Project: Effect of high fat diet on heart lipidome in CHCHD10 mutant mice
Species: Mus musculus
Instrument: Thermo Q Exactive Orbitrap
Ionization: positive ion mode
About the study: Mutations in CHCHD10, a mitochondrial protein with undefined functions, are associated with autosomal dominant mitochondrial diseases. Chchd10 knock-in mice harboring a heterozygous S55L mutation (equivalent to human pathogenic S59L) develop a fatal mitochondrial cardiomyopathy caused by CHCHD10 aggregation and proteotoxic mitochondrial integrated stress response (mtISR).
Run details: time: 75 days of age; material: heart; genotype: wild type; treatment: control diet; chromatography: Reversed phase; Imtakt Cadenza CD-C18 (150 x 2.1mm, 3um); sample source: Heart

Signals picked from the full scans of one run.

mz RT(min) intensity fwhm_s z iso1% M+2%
966.6517 6.52 2.4e6 7 1 54 14
392.2921 6.52 2.1e6 8 1 28 6
531.3155 6.52 2.1e6 9 1 31 5
319.2990 6.52 2.0e6 9 1 27 -
469.3412 6.52 1.5e6 8 1 21 -
988.6323 6.52 1.1e6 8 1 60 15
346.3327 6.52 1.0e6 8 1 29 -
508.3272 6.52 7.7e5 9 - - -
398.3730 6.52 6.8e5 8 1 31 -
972.6898 6.52 6.2e5 7 - - -
579.5088 6.52 5.9e5 8 1 35 -
597.5194 6.52 5.4e5 9 1 47 -
648.4226 6.52 3.9e5 11 1 29 -
547.2898 6.52 3.8e5 11 - - -
994.6720 6.52 2.9e5 7 - - -
543.2716 6.52 2.6e5 9 - - -
301.2885 6.52 2.6e5 9 - - -
548.3703 6.54 4.8e6 9 1 32 -
502.2896 6.54 3.9e6 8 1 24 5
399.3939 6.54 2.2e6 9 1 25 -
468.3890 6.54 1.2e6 9 1 30 -
518.2655 6.54 8.2e5 7 1 20 -
959.6073 6.54 4.7e5 6 - - -
462.2968 6.54 4.6e5 9 1 38 -
876.7997 6.54 4.5e5 13 - - -
339.2888 6.54 4.2e5 9 1 27 -
368.3155 6.54 3.6e5 9 1 33 -
850.7838 6.54 2.7e5 19 - - -
872.5615 6.55 3.2e5 16 1 41 -
502.3260 6.57 2.8e6 7 1 26 -
518.3004 6.57 1.0e6 7 1 26 -
524.2720 6.57 6.4e5 12 1 26 -
1087.6785 6.57 5.8e5 6 1 50 -
1109.6609 6.59 6.5e5 6 1 64 -
1102.6141 6.59 3.4e5 7 1 52 -
601.3339 6.61 4.9e6 8 1 30 7
623.3159 6.61 3.4e6 8 1 33 6
341.3044 6.61 1.2e6 9 1 24 -
536.3705 6.61 7.0e5 9 1 27 -
403.2838 6.61 5.6e5 15 1 31 -
806.5682 6.61 4.3e5 8 - - -
639.2878 6.61 3.8e5 8 1 40 -
714.4677 6.63 1.8e6 8 1 46 14
645.2978 6.63 9.3e5 9 1 33 7
735.3974 6.63 5.6e5 8 1 39 -
742.5001 6.63 4.8e5 7 1 47 -
565.3134 6.63 3.3e5 8 1 46 -
647.3482 6.63 3.2e5 12 1 37 -
424.3625 6.65 9.2e5 9 1 26 -
719.4230 6.65 4.8e5 7 1 43 -
1061.5625 6.65 3.7e5 8 1 61 -
407.3360 6.65 3.6e5 8 - - -
724.4089 6.67 4.3e6 8 1 39 9
526.3134 6.67 2.5e6 10 1 27 -
681.3419 6.67 1.9e6 8 - - -
700.3127 6.67 1.7e6 8 1 39 8
696.3791 6.67 1.4e6 10 - - -
710.3931 6.67 1.3e6 7 1 44 13
695.3573 6.67 6.0e5 8 - - -
792.4097 6.67 4.0e5 8 1 42 -
597.3329 6.67 3.9e5 14 1 37 -
678.3311 6.67 3.8e5 6 1 30 -
768.3739 6.67 2.6e5 7 - - -
697.3606 6.69 5.1e6 7 1 38 10
426.3570 6.69 5.0e6 8 1 28 4
397.3782 6.69 3.9e6 8 1 24 -
390.2761 6.69 2.6e6 8 - - -
453.4408 6.69 1.7e6 10 1 29 5
1010.5995 6.69 1.3e6 7 1 66 30
439.4251 6.69 1.1e6 8 1 25 -
395.3514 6.69 6.8e5 8 - - -
548.2947 6.69 5.9e5 11 1 29 -
680.3471 6.69 4.7e5 8 - - -
725.6149 6.69 4.4e5 7 1 53 -
317.2835 6.69 4.3e5 8 1 23 -
581.2412 6.69 3.6e5 6 1 42 -
411.3936 6.69 3.2e5 10 1 26 -
308.2942 6.69 2.7e5 14 1 30 -
396.3577 6.71 1.0e6 10 1 18 -
307.2991 6.71 5.9e5 8 1 20 14
425.4094 6.71 3.5e5 8 1 28 -
410.3734 6.71 3.4e5 19 1 26 -
358.3673 6.73 3.0e6 8 1 25 3
506.3602 6.73 2.9e6 8 1 27 5
425.2656 6.75 1.3e6 8 1 31 -
441.2397 6.75 1.0e6 8 1 32 8
509.3025 6.75 5.5e5 8 1 36 -
420.3102 6.75 4.4e5 8 1 28 -
504.3414 6.75 3.9e5 8 1 29 -
623.3484 6.77 1.2e6 10 1 33 7
532.3369 6.77 7.3e5 9 1 30 -
645.3298 6.77 3.5e5 10 1 32 -
506.3237 6.77 2.9e5 12 - - -
487.3200 6.77 2.7e5 7 1 31 -
324.2894 6.79 6.4e5 9 1 21 -
380.3366 6.79 4.8e5 7 1 21 -
363.3100 6.79 4.4e5 7 1 25 -
574.3864 6.81 4.4e5 10 1 37 -
581.3593 6.83 4.0e5 9 1 36 -
536.3712 6.87 6.2e5 11 1 34 -
